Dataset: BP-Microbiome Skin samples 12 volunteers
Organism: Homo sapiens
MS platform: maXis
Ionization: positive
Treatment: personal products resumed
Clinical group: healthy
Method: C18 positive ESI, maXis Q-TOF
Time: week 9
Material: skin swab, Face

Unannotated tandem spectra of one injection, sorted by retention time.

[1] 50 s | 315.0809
pic 107.0526 / 6
pic 113.0710 / 42
pic 140.0694 / 43
pic 149.0592 / 100
pic 195.1035 / 57
pic 196.2157 / 6
pic 217.9672 / 45
pic 225.8320 / 6
pic 225.9874 / 17
pic 243.1657 / 39
pic 258.0685 / 44
pic 278.2248 / 73
pic 278.9381 / 40
pic 296.1072 / 35

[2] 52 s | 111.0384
pic 86.9993 / 100
pic 87.0486 / 18
pic 87.9990 / 57
pic 88.0419 / 11
pic 96.0057 / 56
pic 99.0169 / 50
pic 99.9250 / 13
pic 106.0349 / 57

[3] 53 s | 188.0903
pic 116.0690 / 48
pic 129.9789 / 36
pic 130.9894 / 42
pic 132.0998 / 100
pic 143.1209 / 16
pic 146.0275 / 48
pic 158.0607 / 52
pic 166.9857 / 38
pic 168.9386 / 45
pic 170.9938 / 65
pic 172.0664 / 31

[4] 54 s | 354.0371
pic 139.9752 / 67
pic 163.0783 / 51
pic 166.0645 / 50
pic 174.2138 / 20
pic 176.0184 / 44
pic 185.0376 / 61
pic 201.1104 / 56
pic 211.0436 / 60
pic 212.2351 / 56
pic 243.0724 / 49
pic 248.0410 / 35
pic 249.0282 / 73
pic 267.0453 / 39
pic 286.1554 / 55
pic 309.0352 / 79
pic 310.0375 / 100
pic 311.0414 / 68
pic 313.8978 / 54

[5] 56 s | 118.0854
pic 91.0535 / 17
pic 118.0854 / 100

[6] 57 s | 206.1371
pic 86.0572 / 7
pic 111.0821 / 28
pic 118.0671 / 25
pic 118.9674 / 22
pic 122.0334 / 31
pic 135.9754 / 30
pic 143.1089 / 19
pic 146.0638 / 25
pic 151.0717 / 29
pic 159.0895 / 13
pic 163.9350 / 6
pic 170.9443 / 29
pic 171.0769 / 31
pic 181.9491 / 21
pic 188.0673 / 93
pic 189.0697 / 18
pic 191.1694 / 20
pic 197.9767 / 25
pic 206.1356 / 100

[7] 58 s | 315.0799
pic 89.0595 / 44
pic 120.0083 / 4
pic 123.0390 / 38
pic 149.0533 / 100
pic 177.0592 / 4
pic 181.1348 / 35
pic 204.0446 / 52
pic 257.0730 / 24
pic 258.0875 / 38
pic 261.0726 / 29
pic 296.8772 / 31
pic 297.1718 / 21
pic 300.1470 / 27

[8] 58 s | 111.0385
pic 90.0075 / 90
pic 99.0119 / 100
pic 99.0287 / 23
pic 99.0603 / 23
pic 100.0163 / 82

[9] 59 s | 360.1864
pic 105.0320 / 94
pic 140.0669 / 19
pic 147.0717 / 22
pic 162.8372 / 32
pic 163.0730 / 100
pic 164.0749 / 31
pic 173.0769 / 34
pic 195.1116 / 29
pic 228.1199 / 28
pic 235.0139 / 24
pic 289.0716 / 30
pic 291.1573 / 32
pic 313.1902 / 39
pic 320.0204 / 39
pic 334.9598 / 32
pic 338.7250 / 28
pic 349.2287 / 19
pic 356.7320 / 6
pic 357.0699 / 27

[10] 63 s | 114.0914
pic 113.0201 / 25
pic 114.0917 / 100
pic 114.1153 / 43
pic 114.5128 / 24

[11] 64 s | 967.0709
pic 175.1176 / 38
pic 247.9346 / 23
pic 271.0887 / 21
pic 291.9313 / 31
pic 321.9260 / 20
pic 430.1021 / 34
pic 451.9426 / 27
pic 457.1344 / 18
pic 535.0784 / 34
pic 677.9620 / 20
pic 685.1707 / 18
pic 700.0809 / 19
pic 701.9916 / 33
pic 747.1599 / 19
pic 748.2634 / 21
pic 764.1107 / 27
pic 789.9995 / 30
pic 805.5300 / 42
pic 807.9183 / 29
pic 814.8663 / 27
pic 817.0128 / 20
pic 862.1332 / 35
pic 922.0071 / 100
pic 923.0087 / 79
pic 923.3564 / 17
pic 924.0355 / 21
pic 935.8664 / 19
pic 939.3360 / 16

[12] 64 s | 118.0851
pic 117.0777 / 35
pic 117.9654 / 22
pic 118.0628 / 17
pic 118.0850 / 100
